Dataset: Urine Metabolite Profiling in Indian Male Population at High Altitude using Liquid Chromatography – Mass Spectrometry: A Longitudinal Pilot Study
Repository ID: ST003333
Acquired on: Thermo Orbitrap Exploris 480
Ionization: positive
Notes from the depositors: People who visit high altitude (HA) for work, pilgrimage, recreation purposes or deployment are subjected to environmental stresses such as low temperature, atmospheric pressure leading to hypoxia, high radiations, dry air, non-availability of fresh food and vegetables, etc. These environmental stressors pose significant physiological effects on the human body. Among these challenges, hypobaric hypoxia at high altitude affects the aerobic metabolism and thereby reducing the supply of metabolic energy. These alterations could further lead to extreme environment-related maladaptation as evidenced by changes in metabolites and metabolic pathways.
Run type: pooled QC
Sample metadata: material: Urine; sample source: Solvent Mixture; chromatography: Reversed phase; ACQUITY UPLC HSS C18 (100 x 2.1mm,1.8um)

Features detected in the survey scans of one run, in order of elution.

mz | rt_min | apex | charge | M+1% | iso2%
152.0223 | 13.51 | 2.3e6 | - | - | -
101.0711 | 13.57 | 1.0e7 | - | - | -
144.9823 | 13.57 | 2.7e6 | - | - | -
152.0223 | 13.57 | 2.3e6 | - | - | -
1371.3032 | 13.69 | 2.3e6 | 1 | 126 | -
101.0711 | 13.70 | 1.0e7 | - | - | -
1373.3022 | 13.70 | 3.2e6 | 1 | 82 | 57
136.0484 | 13.72 | 1.5e7 | - | - | -
152.0223 | 13.77 | 2.2e6 | - | - | -
136.0483 | 13.98 | 1.7e7 | - | - | -
152.0223 | 13.98 | 2.2e6 | - | - | -
146.9805 | 14.01 | 2.1e6 | - | - | -
122.0966 | 14.05 | 3.5e6 | - | - | -
140.9959 | 14.08 | 4.9e6 | - | - | -
226.9519 | 14.08 | 4.2e6 | - | - | -
145.9547 | 14.08 | 2.3e6 | - | - | -
112.0181 | 14.10 | 1.5e7 | - | - | -
201.9913 | 14.10 | 1.5e7 | 1 | 5 | 10
287.8893 | 14.10 | 1.1e7 | - | - | -
166.0977 | 14.10 | 6.6e6 | 1 | 8 | -
289.8897 | 14.10 | 6.6e6 | - | - | -
121.9663 | 14.10 | 6.0e6 | - | - | -
130.0613 | 14.10 | 5.9e6 | - | - | -
304.8947 | 14.10 | 5.4e6 | 1 | 28 | -
138.9955 | 14.10 | 4.2e6 | - | - | -
165.1137 | 14.10 | 4.1e6 | - | - | -
111.5220 | 14.10 | 3.4e6 | - | - | -
328.9159 | 14.10 | 3.2e6 | - | - | -
179.9857 | 14.10 | 2.9e6 | - | - | -
113.0169 | 14.10 | 2.6e6 | - | - | -
217.1050 | 14.10 | 2.5e6 | - | - | -
291.8852 | 14.10 | 2.3e6 | - | - | -
178.1229 | 14.10 | 2.2e6 | - | - | -
143.9811 | 14.10 | 2.1e6 | - | - | -
103.9557 | 14.10 | 2.1e6 | - | - | -
213.1138 | 14.10 | 2.0e6 | - | - | -
160.9646 | 14.11 | 1.2e7 | 1 | 13 | -
119.5231 | 14.11 | 1.1e7 | - | - | -
128.9510 | 14.11 | 8.0e6 | - | - | -
165.9831 | 14.11 | 5.9e6 | - | - | -
169.9776 | 14.11 | 5.3e6 | - | - | -
131.9744 | 14.11 | 4.7e6 | - | - | -
143.0817 | 14.11 | 4.4e6 | - | - | -
108.0151 | 14.11 | 4.0e6 | - | - | -
111.9685 | 14.11 | 3.7e6 | - | - | -
108.5127 | 14.11 | 3.4e6 | - | - | -
122.9642 | 14.11 | 3.0e6 | - | - | -
112.9669 | 14.11 | 2.9e6 | - | - | -
223.9887 | 14.11 | 2.8e6 | - | - | -
155.9857 | 14.11 | 2.5e6 | - | - | -
152.9951 | 14.11 | 2.5e6 | - | - | -
174.9570 | 14.11 | 2.4e6 | - | - | -
195.9937 | 14.11 | 2.4e6 | - | - | -
126.9721 | 14.11 | 2.4e6 | - | - | -
117.9597 | 14.11 | 2.4e6 | - | - | -
178.9752 | 14.11 | 2.2e6 | - | - | -
109.0225 | 14.11 | 2.1e6 | - | - | -
111.9846 | 14.11 | 2.1e6 | - | - | -
200.9727 | 14.11 | 2.1e6 | - | - | -
129.0660 | 14.13 | 7.9e6 | - | - | -
125.0711 | 14.13 | 5.5e6 | - | - | -
158.9617 | 14.13 | 3.8e6 | - | - | -
174.9536 | 14.13 | 2.2e6 | - | - | -
191.9624 | 14.14 | 4.3e6 | - | - | -
118.0864 | 14.24 | 4.3e6 | - | - | -
185.1287 | 14.26 | 5.0e6 | - | - | -
152.0708 | 14.50 | 6.5e6 | - | - | -
102.1279 | 14.63 | 1.7e7 | - | - | -
105.0336 | 14.63 | 7.6e6 | - | - | -
105.0336 | 14.71 | 8.0e6 | - | - | -
105.0336 | 14.83 | 9.0e6 | - | - | -
153.0661 | 14.83 | 3.6e6 | - | - | -
149.0235 | 14.84 | 2.7e6 | - | - | -
105.0336 | 14.89 | 9.0e6 | - | - | -
211.1080 | 14.89 | 4.7e6 | - | - | -
102.1279 | 14.97 | 1.7e7 | - | - | -
185.1287 | 15.05 | 3.0e6 | - | - | -
105.0336 | 15.07 | 8.9e6 | - | - | -
152.0708 | 15.10 | 6.2e6 | - | - | -
102.1279 | 15.15 | 1.8e7 | - | - | -
105.0336 | 15.15 | 8.3e6 | - | - | -
102.1278 | 15.18 | 1.8e7 | - | - | -
149.0235 | 15.18 | 2.6e6 | - | - | -
105.0336 | 15.23 | 7.9e6 | - | - | -
105.0336 | 15.28 | 8.5e6 | - | - | -
128.0456 | 15.31 | 4.5e6 | - | - | -
153.0660 | 15.41 | 3.3e6 | - | - | -
115.0699 | 15.44 | 3.1e6 | - | - | -
153.0661 | 15.46 | 2.8e6 | - | - | -
105.0336 | 15.51 | 8.5e6 | - | - | -
185.1287 | 15.51 | 2.6e6 | - | - | -
128.0456 | 15.53 | 4.2e6 | - | - | -
149.0235 | 15.67 | 2.5e6 | - | - | -
118.0864 | 15.74 | 4.2e6 | - | - | -
152.0708 | 15.87 | 5.5e6 | - | - | -
128.0456 | 15.87 | 4.1e6 | - | - | -
